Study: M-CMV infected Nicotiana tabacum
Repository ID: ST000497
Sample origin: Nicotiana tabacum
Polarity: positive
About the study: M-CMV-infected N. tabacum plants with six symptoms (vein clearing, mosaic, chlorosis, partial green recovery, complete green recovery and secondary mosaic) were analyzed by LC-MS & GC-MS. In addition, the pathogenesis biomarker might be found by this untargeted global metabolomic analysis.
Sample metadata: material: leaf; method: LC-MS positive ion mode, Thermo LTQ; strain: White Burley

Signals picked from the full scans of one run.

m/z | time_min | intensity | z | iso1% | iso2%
232.3 | 1.77 | 1.5e4 | - | - | -
243.4 | 1.77 | 5.8e4 | - | - | -
182.1 | 1.77 | 4.3e4 | - | - | -
286.2 | 1.77 | 3.1e4 | - | - | -
148.1 | 1.77 | 2.8e4 | - | - | -
315.6 | 1.77 | 2.3e4 | - | - | -
340.3 | 1.77 | 2.1e4 | - | - | -
316.4 | 1.77 | 1.9e4 | - | - | -
485.6 | 1.77 | 1.9e4 | - | - | -
253.1 | 1.77 | 1.5e4 | - | - | -
306.2 | 1.77 | 1.4e4 | - | - | -
209.3 | 1.78 | 4.8e4 | - | - | -
303.4 | 1.78 | 1.8e4 | - | - | -
365.1 | 1.78 | 1.7e4 | - | - | -
310.1 | 1.78 | 1.5e4 | - | - | -
308.2 | 1.78 | 1.5e4 | - | - | -
307.2 | 1.79 | 2.5e4 | - | - | -
318.2 | 1.79 | 2.1e4 | - | - | -
238.0 | 1.79 | 2.1e4 | - | - | -
239.0 | 1.79 | 1.5e4 | - | - | -
455.3 | 1.79 | 1.6e4 | - | - | -
237.1 | 1.80 | 6.0e4 | - | - | -
236.3 | 1.80 | 3.5e4 | - | - | -
295.5 | 1.80 | 2.5e4 | - | - | -
217.1 | 1.80 | 1.5e4 | - | - | -
281.2 | 1.81 | 5.3e4 | - | - | -
790.6 | 1.81 | 1.6e4 | - | - | -
129.1 | 1.81 | 1.6e4 | - | - | -
317.0 | 1.81 | 1.6e4 | - | - | -
242.1 | 1.82 | 7.4e4 | - | - | -
184.2 | 1.82 | 6.4e4 | - | - | -
114.1 | 1.82 | 4.0e4 | - | - | -
461.0 | 1.82 | 3.8e4 | 1 | 21 | 24
190.1 | 1.82 | 2.3e4 | - | - | -
319.1 | 1.82 | 2.1e4 | - | - | -
223.1 | 1.82 | 1.8e4 | - | - | -
324.3 | 1.82 | 1.6e4 | - | - | -
241.2 | 1.82 | 1.3e4 | - | - | -
328.2 | 1.83 | 1.5e4 | - | - | -
115.1 | 1.83 | 1.6e4 | - | - | -
206.1 | 1.84 | 2.6e4 | - | - | -
201.0 | 1.85 | 3.4e4 | - | - | -
374.2 | 1.85 | 2.9e4 | - | - | -
464.2 | 1.85 | 1.8e4 | - | - | -
389.0 | 1.85 | 1.3e4 | - | - | -
130.1 | 1.86 | 1.7e4 | - | - | -
484.5 | 1.86 | 1.4e4 | - | - | -
364.0 | 1.87 | 7.4e4 | - | - | -
627.6 | 1.87 | 7.3e4 | 1 | 35 | 9
282.1 | 1.87 | 2.8e4 | - | - | -
187.1 | 1.87 | 2.7e4 | - | - | -
369.2 | 1.87 | 1.4e4 | - | - | -
298.2 | 1.88 | 6.9e4 | - | - | -
186.1 | 1.88 | 3.8e4 | - | - | -
303.1 | 1.88 | 3.4e4 | - | - | -
303.4 | 1.88 | 2.9e4 | - | - | -
382.2 | 1.88 | 2.5e4 | 1 | 34 | -
284.1 | 1.88 | 1.7e4 | - | - | -
365.1 | 1.89 | 3.1e4 | - | - | -
481.4 | 1.89 | 1.7e4 | 1 | 32 | -
308.1 | 1.89 | 1.5e4 | - | - | -
370.2 | 1.90 | 2.9e4 | 1 | 28 | -
400.3 | 1.90 | 2.7e4 | - | - | -
451.2 | 1.90 | 2.3e4 | - | - | -
258.1 | 1.90 | 1.8e4 | - | - | -
302.4 | 1.90 | 6.5e4 | - | - | -
452.1 | 1.90 | 4.2e4 | 1 | 32 | 14
445.5 | 1.90 | 1.9e4 | - | - | -
367.1 | 1.90 | 1.5e4 | - | - | -
745.1 | 1.90 | 1.5e4 | - | - | -
368.2 | 1.90 | 1.4e4 | - | - | -
446.3 | 1.90 | 1.3e4 | - | - | -
538.2 | 1.90 | 1.3e4 | - | - | -
194.2 | 1.91 | 4.6e4 | - | - | -
342.2 | 1.91 | 3.4e4 | - | - | -
449.9 | 1.91 | 3.4e4 | - | - | -
322.4 | 1.91 | 3.1e4 | - | - | -
247.1 | 1.91 | 2.5e4 | - | - | -
305.2 | 1.91 | 2.4e4 | - | - | -
522.4 | 1.91 | 1.8e4 | - | - | -
741.1 | 1.91 | 1.7e4 | - | - | -
193.2 | 1.91 | 1.5e4 | - | - | -
335.9 | 1.91 | 1.4e4 | - | - | -
335.3 | 1.91 | 1.3e4 | - | - | -
485.5 | 1.92 | 4.8e4 | 1 | 32 | -
337.1 | 1.92 | 4.3e4 | - | - | -
170.2 | 1.92 | 3.8e4 | - | - | -
521.4 | 1.92 | 2.1e4 | - | - | -
322.1 | 1.92 | 1.6e4 | - | - | -
339.1 | 1.92 | 6.5e4 | 1 | 28 | 26
338.1 | 1.92 | 5.3e4 | - | - | -
336.3 | 1.92 | 2.7e4 | - | - | -
435.2 | 1.92 | 1.8e4 | - | - | -
627.6 | 1.93 | 3.4e4 | 1 | 39 | -
353.2 | 1.93 | 2.8e4 | 1 | 35 | -
430.2 | 1.93 | 2.6e4 | - | - | -
327.9 | 1.93 | 2.3e4 | - | - | -
352.4 | 1.93 | 2.2e4 | - | - | -
300.0 | 1.93 | 1.5e4 | - | - | -
249.1 | 1.93 | 1.4e4 | - | - | -
